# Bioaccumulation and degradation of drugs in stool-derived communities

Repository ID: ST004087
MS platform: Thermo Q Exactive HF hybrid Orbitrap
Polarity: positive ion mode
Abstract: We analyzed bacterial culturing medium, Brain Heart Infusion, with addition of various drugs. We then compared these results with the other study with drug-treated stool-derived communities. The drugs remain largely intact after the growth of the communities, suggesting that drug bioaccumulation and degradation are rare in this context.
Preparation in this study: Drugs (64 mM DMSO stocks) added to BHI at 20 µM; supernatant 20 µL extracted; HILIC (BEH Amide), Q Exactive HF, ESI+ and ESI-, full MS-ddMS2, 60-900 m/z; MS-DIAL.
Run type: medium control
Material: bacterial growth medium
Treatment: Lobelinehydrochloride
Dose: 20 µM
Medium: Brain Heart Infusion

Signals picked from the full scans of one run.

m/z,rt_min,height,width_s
419.2137,2.72,6.8e5,8
413.2031,2.72,6.1e5,2
272.1242,2.72,5.6e5,2
227.1391,2.72,5.5e5,3
300.1555,2.72,3.4e5,6
488.3199,2.72,3.4e5,2
263.1505,2.72,3.4e5,2
430.2297,2.73,4.5e6,2
304.1504,2.73,4.2e6,3
390.1870,2.73,4.0e6,2
244.6471,2.73,2.9e6,2
320.1816,2.73,2.6e6,2
528.2661,2.73,2.3e6,3
571.3087,2.73,2.2e6,2
662.3256,2.73,2.1e6,2
431.2135,2.73,2.0e6,7
301.1507,2.73,1.9e6,3
95.0607,2.73,1.7e6,2
134.0813,2.73,1.7e6,2
422.2135,2.73,1.6e6,3
488.2878,2.73,1.6e6,2
416.2867,2.73,1.4e6,6
162.0761,2.73,1.3e6,3
458.2245,2.73,1.1e6,3
284.1968,2.73,1.0e6,2
471.2564,2.73,9.9e5,4
868.4050,2.73,9.7e5,2
327.1663,2.73,8.5e5,7
409.2193,2.73,7.7e5,2
387.1507,2.73,6.3e5,2
274.1522,2.73,5.7e5,4
224.1129,2.73,5.6e5,4
609.2283,2.73,5.1e5,2
540.3177,2.73,4.6e5,4
608.2960,2.73,4.4e5,2
472.2041,2.73,4.1e5,2
382.1607,2.73,4.0e5,4
231.1704,2.73,3.6e5,13
91.0546,2.73,3.5e5,5
557.2928,2.73,3.3e5,4
376.1716,2.74,2.7e6,5
91.5521,2.74,2.4e6,2
110.0715,2.74,2.2e6,3
212.1758,2.74,1.7e6,3
91.5540,2.74,1.7e6,2
450.2560,2.74,1.6e6,3
251.1503,2.74,1.5e6,2
345.1765,2.74,1.3e6,2
559.3274,2.74,1.1e6,2
516.2667,2.74,9.5e5,3
282.1814,2.74,8.1e5,2
430.3025,2.74,7.4e5,10
515.2834,2.74,7.3e5,6
386.2034,2.74,7.0e5,5
338.1352,2.74,6.4e5,4
239.1140,2.74,5.9e5,3
438.2350,2.74,5.6e5,2
354.2137,2.74,5.6e5,2
223.1553,2.74,5.2e5,2
288.1665,2.74,5.0e5,5
388.1956,2.74,4.4e5,2
91.8030,2.74,4.2e5,2
269.1244,2.74,4.1e5,5
234.1237,2.74,3.7e5,2
357.1770,2.74,3.2e6,2
393.2497,2.74,8.8e5,2
638.4232,2.74,5.0e5,5
166.0611,2.74,4.1e5,2
64.7030,2.74,3.9e5,2
241.1296,2.74,3.9e5,3
373.1355,2.74,3.5e5,2
310.1398,2.75,3.1e6,2
157.0972,2.75,1.6e6,2
595.3202,2.75,1.6e6,2
129.1024,2.75,1.3e6,2
543.2773,2.75,1.1e6,3
478.2300,2.75,1.1e6,3
316.1506,2.75,1.1e6,3
275.1351,2.75,1.0e6,2
179.1284,2.75,9.0e5,4
284.1220,2.75,8.5e5,2
474.3288,2.75,6.8e5,3
64.7019,2.75,6.6e5,2
322.1431,2.75,5.7e5,3
447.2083,2.75,4.2e5,4
291.6660,2.75,4.0e5,2
476.2620,2.75,3.3e5,3
319.7151,2.75,3.1e5,2
573.3145,2.76,1.9e6,3
357.2497,2.76,1.6e6,5
263.1139,2.76,1.4e6,2
231.1107,2.76,1.4e6,2
687.3329,2.76,1.4e6,2
361.2083,2.76,1.1e6,6
659.3358,2.76,1.1e6,2
375.2390,2.76,8.6e5,2
218.1137,2.76,8.0e5,4
562.2725,2.76,7.5e5,3
295.2493,2.76,6.2e5,2
212.1030,2.76,6.0e5,4
279.1453,2.76,6.0e5,3
674.2991,2.76,5.8e5,2
265.1297,2.76,5.5e5,3
242.1250,2.76,5.0e5,2
458.3089,2.76,4.9e5,11
655.3643,2.76,4.9e5,3
445.2292,2.76,4.7e5,3
240.1707,2.76,4.6e5,2
326.1345,2.76,4.5e5,3
661.2867,2.76,4.0e5,2
142.0975,2.76,3.5e6,3
336.2282,2.76,3.1e6,2
345.2499,2.76,2.5e6,2
360.1501,2.76,2.4e6,2
557.3657,2.76,1.5e6,3
499.2595,2.76,8.9e5,2
385.2560,2.76,7.3e5,8
438.2539,2.76,6.7e5,5
193.1316,2.76,6.0e5,4
254.6477,2.76,5.6e5,2
484.2665,2.76,4.2e5,2
761.3823,2.76,3.8e5,3
334.1608,2.77,4.1e6,4
374.6887,2.77,3.7e6,3
368.2296,2.77,2.7e6,2
253.0933,2.77,2.6e6,2
233.1496,2.77,1.7e6,3
422.2496,2.77,1.7e6,3
304.1614,2.77,1.3e6,2
446.2249,2.77,1.1e6,3
287.1172,2.77,1.1e6,2
124.0871,2.77,1.0e6,21
170.1651,2.77,8.5e5,2
718.3598,2.77,6.7e5,2
253.1294,2.77,6.7e5,4
409.1819,2.77,5.6e5,3
601.3189,2.77,4.3e5,2
274.1762,2.77,3.8e5,3
465.1653,2.78,4.2e6,2
104.1071,2.78,4.2e6,2
149.0267,2.78,3.4e6,2
231.0977,2.78,2.2e6,2
383.2039,2.78,2.1e6,3
364.1615,2.78,1.8e6,3
653.3617,2.78,1.3e6,2
722.3178,2.78,1.3e6,3
357.1883,2.78,1.3e6,3
502.2507,2.78,1.2e6,3
432.2079,2.78,1.1e6,2
180.0866,2.78,8.7e5,4
74.0242,2.78,7.8e5,4
303.1455,2.78,7.6e5,2
647.3247,2.78,6.3e5,2
377.1750,2.78,5.6e5,3
167.0528,2.78,4.9e5,2
365.2188,2.78,4.5e5,2
230.1862,2.78,4.2e6,2
340.1979,2.78,3.6e6,3
274.0920,2.78,2.0e6,4
487.2168,2.78,1.6e6,2
361.1981,2.78,1.2e6,3
693.2494,2.78,1.1e6,2
502.2164,2.78,4.8e5,2
656.3801,2.79,3.1e6,2
263.1062,2.79,2.4e6,2
125.0001,2.79,2.3e6,2
519.2293,2.79,2.2e6,2
98.9847,2.79,6.2e5,2
476.2355,2.79,4.4e5,10
184.0733,2.80,3.7e6,2
389.2033,2.80,2.9e6,3
545.3080,2.80,2.3e6,2
328.6938,2.80,1.9e6,2
252.1709,2.80,1.8e6,3
198.1237,2.80,1.7e6,2
64.7776,2.80,1.3e6,2
423.2603,2.80,1.3e6,3
265.0849,2.80,1.3e6,3
612.3000,2.80,1.2e6,1
64.7787,2.80,1.0e6,2
333.1656,2.80,1.0e6,2
650.3664,2.80,9.5e5,2
467.2616,2.80,8.5e5,3
433.1930,2.80,8.3e5,4
440.2254,2.80,8.1e5,2
573.2880,2.80,7.4e5,3
523.2265,2.80,7.1e5,2
430.2774,2.80,6.9e5,5
303.1550,2.80,6.5e5,3
72.0511,2.80,5.3e5,4
456.2941,2.80,4.2e5,4
359.2652,2.80,4.2e6,6
109.0690,2.80,2.9e6,2
477.2193,2.80,2.1e6,2
259.2758,2.80,2.0e6,2
256.9523,2.80,1.7e6,2
329.1823,2.80,1.7e6,3
551.2870,2.80,1.7e6,2
83.0606,2.80,1.2e6,1
292.1500,2.80,1.0e6,3
449.2241,2.80,7.8e5,3
460.3132,2.80,7.4e5,8
341.2016,2.80,6.4e5,3
297.1080,2.80,5.8e5,2
836.9291,2.80,5.7e5,2
442.2776,2.80,5.4e5,7
338.1828,2.80,5.2e5,3
144.1019,2.80,3.8e5,4
437.2509,2.81,3.0e6,5
333.1921,2.81,2.7e6,2
274.1397,2.81,1.3e6,6
61.0317,2.81,9.0e5,2
110.0716,2.81,9.0e5,3
423.2350,2.81,8.3e5,2
61.0326,2.81,7.5e5,2
780.4974,2.81,6.7e5,3
63.2034,2.81,6.6e5,2
136.0618,2.81,6.6e5,5
245.1262,2.81,6.5e5,2
302.5213,2.81,6.5e5,3
598.3925,2.81,6.3e5,2
362.1559,2.81,2.6e6,3
588.2989,2.81,2.3e6,2
319.1400,2.81,2.2e6,2
302.1349,2.81,2.0e6,2
199.0826,2.81,1.5e6,2
325.0430,2.81,1.5e6,3
398.2043,2.81,1.3e6,2
606.2611,2.81,1.2e6,2
83.0608,2.81,1.1e6,2
227.1028,2.81,1.0e6,3
531.2774,2.81,9.6e5,3
70.0293,2.81,8.6e5,2
391.1823,2.81,8.4e5,4
408.1977,2.81,7.9e5,5
65.0485,2.81,7.8e5,3
226.1549,2.81,7.6e5,5
359.1561,2.81,7.6e5,2
239.1391,2.81,7.5e5,3
239.1504,2.81,7.2e5,2
72.0499,2.81,6.6e5,4
65.0495,2.81,6.0e5,3
656.3244,2.81,4.7e5,2
63.2592,2.81,4.2e5,1
248.1130,2.81,4.1e5,7
631.3234,2.82,4.0e6,2
385.1292,2.82,2.6e6,2
151.0794,2.82,2.5e6,2
248.1241,2.82,1.5e6,3
149.0576,2.82,1.5e6,2
453.2457,2.82,1.5e6,3
428.2866,2.82,1.4e6,4
436.2405,2.82,1.4e6,2
387.1991,2.82,1.1e6,2
134.0579,2.82,7.9e5,2
412.2192,2.82,7.8e5,3
395.2291,2.82,7.5e5,2
155.0427,2.82,7.4e5,2
98.0240,2.82,6.8e5,2
346.1612,2.82,6.7e5,2
299.1006,2.82,6.0e5,3
150.0761,2.82,5.9e5,2
156.0768,2.82,5.8e5,4
367.1717,2.82,5.6e5,2
261.1938,2.82,5.5e5,3
472.0964,2.82,5.1e5,2
171.0763,2.82,4.2e5,2
389.2506,2.83,2.6e6,3
201.0871,2.83,2.6e6,2
678.3203,2.83,1.9e6,2
620.2776,2.83,1.8e6,2
275.1252,2.83,1.7e6,2
343.1725,2.83,1.5e6,2
402.2712,2.83,1.5e6,2
162.0761,2.83,1.2e6,4
393.2247,2.83,1.0e6,2
370.2086,2.83,9.8e5,6
417.1984,2.83,7.2e5,4
85.0288,2.83,5.6e5,2
647.3614,2.83,5.5e5,2
324.6624,2.83,5.4e5,2
359.2403,2.83,3.8e6,5
188.1758,2.83,3.8e6,2
238.1551,2.83,2.6e6,2
566.2936,2.83,2.2e6,2
379.2090,2.83,1.9e6,2
283.6503,2.83,1.8e6,2
289.1507,2.83,1.6e6,4
373.2558,2.83,1.3e6,3
189.0870,2.83,1.2e6,2
218.1863,2.83,1.1e6,2
419.1773,2.83,1.1e6,2
359.1924,2.83,9.1e5,3
228.1706,2.83,7.9e5,2
599.8565,2.83,6.8e5,2
442.3024,2.83,5.0e5,5
422.2399,2.83,5.0e5,2
446.2966,2.83,4.9e5,5
432.2092,2.83,4.7e5,4
264.1688,2.83,4.0e5,3
113.0712,2.83,3.4e5,4
203.1392,2.84,3.8e6,4
301.1507,2.84,3.3e6,2
282.1184,2.84,2.6e6,4
204.0980,2.84,2.4e6,2
131.1292,2.84,2.4e6,2
458.2245,2.84,2.0e6,3
364.1536,2.84,1.9e6,2
447.2273,2.84,1.4e6,2
198.0527,2.84,1.3e6,2
408.2342,2.84,1.2e6,2
354.2138,2.84,8.7e5,2
371.2403,2.84,8.6e5,2
365.2182,2.84,7.7e5,3
388.2193,2.84,5.1e5,2
418.1930,2.84,4.0e5,6
99.3054,2.84,3.9e5,2
326.1824,2.85,4.2e6,2
552.2304,2.85,4.0e6,2
454.3027,2.85,3.1e6,3
713.4199,2.85,2.5e6,2
274.2125,2.85,2.5e6,2
227.6549,2.85,1.8e6,3
415.1936,2.85,1.4e6,2
212.1394,2.85,1.4e6,2
511.2508,2.85,1.4e6,3
372.1880,2.85,7.8e5,5
374.2036,2.85,5.8e5,2
99.3034,2.85,5.4e5,2
458.2972,2.85,5.1e5,4
272.1971,2.85,5.0e5,4
137.6100,2.85,4.7e5,2
474.2918,2.85,3.7e5,4
582.2885,2.85,3.5e5,2
644.3073,2.85,3.2e6,2
341.2185,2.85,2.6e6,2
315.1661,2.85,1.7e6,2
213.1711,2.85,1.4e6,2
533.2674,2.85,6.5e5,2
385.2199,2.85,6.4e5,2
164.1290,2.85,6.2e5,2
131.3328,2.85,6.1e5,3
264.1078,2.85,5.5e5,3
251.6531,2.85,5.3e5,3
131.3358,2.85,4.0e5,3
189.1235,2.85,3.4e5,4
558.2887,2.85,3.4e5,2
334.1610,2.86,4.1e6,3
290.1347,2.86,3.6e6,3
234.0973,2.86,2.1e6,3
463.2038,2.86,2.0e6,3
723.3652,2.86,2.0e6,2
387.1874,2.86,1.9e6,2
450.2572,2.86,1.3e6,3
211.1078,2.86,1.3e6,2
502.2989,2.86,1.2e6,3
278.1349,2.86,1.2e6,3
519.2930,2.86,1.2e6,3
319.1501,2.86,1.2e6,3
351.2028,2.86,9.8e5,4
428.2142,2.86,9.7e5,3
679.6851,2.86,9.1e5,2
287.1172,2.86,8.8e5,2
157.1337,2.86,6.3e5,3
268.1655,2.86,4.9e5,3
757.3743,2.86,4.8e5,3
425.1666,2.86,3.9e5,2
86.0968,2.87,4.0e6,4
252.1078,2.87,3.9e6,4
170.0925,2.87,3.1e6,2
428.2618,2.87,2.8e6,2
442.7478,2.87,1.9e6,2
348.0706,2.87,1.5e6,2
443.2182,2.87,1.5e6,3
365.1055,2.87,1.3e6,2
559.2724,2.87,1.1e6,2
403.1825,2.87,1.0e6,3
444.2816,2.87,1.0e6,6
288.2280,2.87,9.5e5,2
381.2135,2.87,9.0e5,4
409.2203,2.87,8.8e5,3
358.1720,2.87,8.4e5,4
174.1602,2.87,7.9e5,3
318.1298,2.87,7.8e5,5
214.6345,2.87,7.7e5,2
303.1743,2.87,6.5e5,2
507.2693,2.87,6.1e5,2
325.1133,2.87,6.1e5,2
409.2445,2.87,5.9e5,3
596.3769,2.87,5.7e5,3
485.2353,2.87,5.7e5,4
432.2817,2.87,5.6e5,4
488.2834,2.87,5.4e5,3
434.2246,2.87,5.4e5,3
669.3563,2.87,5.3e5,2
223.0747,2.87,5.3e5,3
313.6975,2.87,5.2e5,3
373.1835,2.87,5.0e5,4
529.3349,2.87,4.9e5,2
423.2229,2.87,4.5e5,3
